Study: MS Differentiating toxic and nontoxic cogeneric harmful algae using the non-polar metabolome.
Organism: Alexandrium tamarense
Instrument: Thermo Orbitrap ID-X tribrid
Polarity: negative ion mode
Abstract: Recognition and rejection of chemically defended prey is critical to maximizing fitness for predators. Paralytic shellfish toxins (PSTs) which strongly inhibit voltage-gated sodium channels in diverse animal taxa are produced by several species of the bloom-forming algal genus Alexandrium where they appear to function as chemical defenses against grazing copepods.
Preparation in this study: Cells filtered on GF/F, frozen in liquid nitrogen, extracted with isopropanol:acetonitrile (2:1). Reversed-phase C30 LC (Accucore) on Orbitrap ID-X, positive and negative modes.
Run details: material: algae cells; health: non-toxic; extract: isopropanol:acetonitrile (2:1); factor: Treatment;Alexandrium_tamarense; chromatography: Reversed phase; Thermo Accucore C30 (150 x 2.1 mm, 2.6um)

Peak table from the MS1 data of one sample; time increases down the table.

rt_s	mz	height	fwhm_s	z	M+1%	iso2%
135	738.419	2.6e5	6	-	-	-
135	926.531	2.4e5	8	1	59	-
135	942.440	2.3e5	7	-	-	-
135	727.350	2.2e5	3	1	38	-
135	1033.539	2.1e5	15	-	-	-
135	939.130	1.7e5	2	-	-	-
135	467.375	1.6e5	6	1	35	-
135	713.211	1.6e5	3	-	-	-
135	970.508	1.5e5	10	-	-	-
135	398.291	1.5e5	3	-	-	-
135	1044.935	1.5e5	4	-	-	-
135	411.291	1.3e5	3	-	-	-
135	377.142	1.3e5	3	-	-	-
135	276.992	1.1e5	7	-	-	-
136	782.470	3.9e5	3	1	41	-
136	939.421	2.6e5	3	-	-	-
136	974.585	2.2e5	3	1	82	-
136	725.415	2.1e5	3	-	-	-
136	937.521	1.9e5	5	-	-	-
136	753.362	1.8e5	2	-	-	-
136	277.218	1.6e5	4	-	-	-
136	929.469	1.1e5	4	-	-	-
136	814.533	1.1e5	3	-	-	-
136	482.349	1.6e5	2	-	-	-
136	815.411	1.3e5	6	-	-	-
136	756.385	1.1e5	3	-	-	-
137	797.449	4.1e5	6	1	45	20
137	800.532	4.1e5	4	1	66	-
137	726.480	3.8e5	3	1	56	-
137	723.417	3.2e5	2	-	-	-
137	439.380	3.0e5	9	1	31	-
137	895.447	2.8e5	4	1	59	-
137	759.542	2.1e5	4	-	-	-
137	911.442	2.1e5	4	1	71	-
137	944.551	2.1e5	10	-	-	-
137	430.318	2.0e5	3	-	-	-
137	979.637	1.5e5	2	-	-	-
137	727.439	1.3e5	3	-	-	-
137	815.459	1.2e5	11	-	-	-
137	345.104	1.1e5	12	-	-	-
